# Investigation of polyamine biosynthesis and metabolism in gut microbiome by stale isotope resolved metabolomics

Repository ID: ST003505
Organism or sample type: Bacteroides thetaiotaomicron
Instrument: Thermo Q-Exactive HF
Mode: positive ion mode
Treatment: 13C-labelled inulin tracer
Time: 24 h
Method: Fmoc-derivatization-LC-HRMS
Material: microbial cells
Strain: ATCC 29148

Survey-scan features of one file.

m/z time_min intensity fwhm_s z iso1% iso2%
576.660 9.12 1.4e6 5 2 75 -
176.038 9.12 1.3e6 9 - - -
728.232 9.12 1.2e6 6 1 47 -
849.418 9.12 1.1e6 8 - - -
146.045 9.12 9.2e5 8 - - -
745.224 9.12 8.0e5 6 2 101 -
389.153 9.12 7.9e5 7 1 31 -
245.004 9.12 7.9e5 8 - - -
213.054 9.12 7.6e5 10 - - -
226.054 9.13 6.9e6 10 2 30 -
214.546 9.13 3.7e6 8 2 26 -
211.057 9.13 2.4e6 8 2 25 -
213.527 9.13 1.8e6 8 2 26 -
343.331 9.15 8.7e5 8 - - -
344.334 9.16 1.1e6 10 - - -
325.088 9.16 9.4e5 10 2 47 -
341.325 9.16 7.9e5 9 - - -
340.321 9.17 2.0e6 11 - - -
342.328 9.17 1.8e6 10 - - -
581.219 9.17 1.0e6 7 2 65 -
419.314 9.17 9.5e5 9 2 51 -
100.033 9.17 8.0e5 15 - - -
102.034 9.18 5.0e6 2 - - -
412.643 9.18 2.5e6 6 2 58 -
395.648 9.19 1.3e6 6 2 49 -
203.053 9.19 1.3e6 8 - - -
102.510 9.19 1.2e6 33 - - -
564.226 9.19 9.1e5 5 2 62 -
395.660 9.20 2.6e6 7 2 46 -
304.871 9.20 1.1e6 3 - - -
431.160 9.21 4.5e6 12 1 28 -
113.964 9.21 3.2e6 27 - - -
372.347 9.21 3.0e6 10 1 24 -
256.601 9.21 2.9e6 6 2 37 -
484.436 9.21 2.3e6 8 1 32 -
531.274 9.21 1.6e6 5 1 35 -
602.763 9.21 1.5e6 4 2 59 -
375.114 9.21 1.2e6 5 2 52 -
143.997 9.21 1.1e6 42 - - -
297.242 9.21 1.1e6 8 - - -
846.442 9.21 9.6e5 8 - - -
358.120 9.21 8.3e5 6 - - -
98.512 9.22 6.2e6 39 - - -
376.295 9.22 4.2e6 12 2 48 -
247.596 9.22 3.4e6 6 2 31 -
135.081 9.22 3.0e6 11 1 10 -
236.088 9.22 2.1e6 7 2 24 -
107.086 9.22 9.1e5 9 - - -
119.086 9.23 4.3e6 11 1 15 -
281.138 9.23 3.6e6 13 1 18 -
434.185 9.23 1.7e6 5 2 65 -
397.201 9.23 1.5e6 12 - - -
295.118 9.23 1.4e6 12 1 19 -
245.094 9.23 1.2e6 7 2 28 -
227.083 9.23 9.3e5 7 2 26 -
219.073 9.24 5.4e6 6 2 28 -
210.068 9.24 3.9e6 5 2 32 -
396.656 9.24 2.7e6 4 2 39 -
279.232 9.24 1.7e6 10 1 20 -
386.363 9.24 1.1e6 10 1 30 -
416.374 9.24 9.9e5 10 - - -
218.054 9.24 9.6e5 5 - - -
346.630 9.24 8.9e5 7 - - -
565.233 9.24 7.7e5 5 2 67 -
150.058 9.25 6.0e6 5 - - -
340.154 9.25 3.6e6 8 1 26 12
359.128 9.25 1.2e6 4 2 39 -
230.581 9.25 8.9e5 7 2 30 -
162.076 9.27 2.5e6 7 - - -
851.397 9.27 1.0e6 8 1 70 -
440.161 9.27 9.3e5 4 2 74 -
402.633 9.27 1.7e6 4 2 73 -
253.573 9.27 1.1e6 5 2 42 -
369.130 9.28 1.7e6 7 2 61 -
406.659 9.28 1.0e6 5 2 59 -
417.217 9.29 5.9e6 13 1 21 -
374.363 9.29 2.2e6 21 1 25 -
446.138 9.29 1.4e6 4 2 76 -
582.210 9.29 9.5e5 2 - - -
130.086 9.29 9.1e5 11 - - -
412.636 9.30 5.3e6 6 2 50 -
774.347 9.30 4.0e6 5 1 50 18
604.241 9.30 1.6e6 8 - - -
608.739 9.30 1.2e6 5 1 45 -
241.046 9.30 9.9e5 5 - - -
762.286 9.30 7.6e5 4 - - -
625.715 9.31 1.5e6 12 - - -
699.306 9.31 1.2e6 11 - - -
79.018 9.32 2.0e6 38 - - -
582.260 9.33 6.9e6 7 1 44 13
352.154 9.33 2.7e6 10 - - -
173.129 9.33 1.5e6 6 - - -
489.179 9.33 1.4e6 5 - - -
199.108 9.33 1.3e6 10 - - -
182.090 9.33 1.3e6 3 - - -
439.200 9.33 1.2e6 5 - - -
174.076 9.33 8.9e5 8 - - -
395.233 9.34 7.4e6 16 1 32 21
395.197 9.34 6.5e6 7 1 27 -
111.039 9.34 6.5e6 31 - - -
102.034 9.34 4.6e6 10 - - -
543.228 9.34 2.7e6 8 1 49 -
805.792 9.34 2.5e6 10 - - -
659.217 9.34 1.8e6 5 2 83 -
399.170 9.34 1.6e6 5 - - -
81.521 9.34 1.5e6 5 - - -
353.186 9.34 1.3e6 20 - - -
405.178 9.34 1.1e6 12 - - -
700.308 9.34 8.1e5 5 - - -
444.192 9.35 6.7e6 13 - - -
465.121 9.35 6.4e6 8 - - -
872.296 9.35 3.6e6 7 1 61 -
383.196 9.35 3.4e6 7 1 33 -
592.212 9.35 3.1e6 19 1 50 -
460.269 9.35 2.8e6 14 1 39 -
304.869 9.35 2.6e6 3 - - -
203.081 9.35 2.1e6 10 - - -
428.183 9.35 2.1e6 7 - - -
106.789 9.35 2.1e6 10 - - -
101.079 9.35 2.1e6 179 - - -
167.013 9.35 2.1e6 14 - - -
417.179 9.35 2.0e6 6 - - -
177.070 9.35 1.9e6 9 - - -
106.792 9.35 1.9e6 11 - - -
374.186 9.35 1.7e6 16 - - -
362.136 9.35 1.6e6 11 - - -
382.368 9.35 1.5e6 6 - - -
438.149 9.35 9.5e5 18 - - -
111.541 9.35 9.3e5 3 - - -
761.785 9.35 8.2e5 6 1 72 -
426.157 9.36 3.1e6 4 - - -
443.160 9.36 2.8e6 8 1 45 -
288.253 9.36 2.8e6 6 - - -
229.155 9.36 1.5e6 12 - - -
425.150 9.36 1.4e6 6 - - -
225.102 9.36 1.2e6 6 - - -
413.638 9.36 9.5e5 6 - - -
152.062 9.36 9.1e5 2 - - -
383.175 9.37 5.9e6 10 1 34 -
367.202 9.37 2.2e6 27 - - -
853.322 9.37 1.8e6 5 1 64 -
806.293 9.37 1.5e6 18 - - -
279.159 9.37 9.3e5 4 - - -
144.081 9.38 7.1e6 10 1 13 -
231.076 9.38 5.0e6 8 - - -
132.081 9.38 4.8e6 10 - - -
110.020 9.38 4.7e6 4 - - -
772.289 9.38 3.8e6 16 2 56 -
170.060 9.38 3.6e6 7 - - -
123.072 9.38 3.5e6 11 - - -
125.986 9.38 2.9e6 47 - - -
77.039 9.38 2.5e6 6 - - -
102.047 9.38 2.4e6 9 - - -
445.195 9.38 2.2e6 10 - - -
123.069 9.38 2.2e6 8 - - -
184.085 9.38 2.2e6 8 - - -
187.087 9.38 1.9e6 9 - - -
199.557 9.38 1.8e6 7 - - -
142.065 9.38 1.7e6 9 - - -
224.071 9.38 1.7e6 9 - - -
424.619 9.38 1.6e6 7 - - -
120.680 9.38 1.5e6 10 - - -
429.733 9.38 1.5e6 7 - - -
838.792 9.38 1.4e6 13 1 85 -
427.219 9.38 1.4e6 3 - - -
199.144 9.38 1.4e6 11 - - -
332.280 9.38 1.4e6 8 - - -
176.062 9.38 1.3e6 10 - - -
786.316 9.38 1.3e6 4 - - -
178.394 9.38 1.3e6 10 - - -
121.452 9.38 1.2e6 10 - - -
179.782 9.38 1.1e6 7 - - -
94.074 9.38 1.0e6 3 - - -
762.405 9.38 1.0e6 8 - - -
304.875 9.39 5.5e6 4 - - -
317.173 9.39 2.4e6 10 - - -
94.046 9.39 2.3e6 9 - - -
444.112 9.39 1.7e6 21 - - -
240.052 9.39 1.3e6 9 - - -
223.108 9.39 1.1e6 11 - - -
221.074 9.39 1.1e6 11 - - -
115.055 9.39 1.1e6 10 - - -
245.107 9.39 9.7e5 4 - - -
872.798 9.40 3.4e6 10 - - -
556.223 9.40 3.1e6 7 1 44 -
377.186 9.40 1.7e6 11 - - -
181.092 9.41 7.6e6 12 1 13 -
79.922 9.41 6.3e6 10 - - -
121.069 9.41 5.8e6 10 - - -
121.060 9.41 5.3e6 8 - - -
427.192 9.41 5.0e6 8 - - -
179.076 9.41 4.8e6 9 - - -
250.090 9.41 4.8e6 8 - - -
79.924 9.41 4.7e6 10 - - -
246.115 9.41 3.8e6 8 - - -
80.033 9.41 3.3e6 10 - - -
80.035 9.41 2.4e6 10 - - -
466.124 9.41 2.1e6 8 - - -
121.073 9.41 1.8e6 7 - - -
299.143 9.41 1.8e6 11 - - -
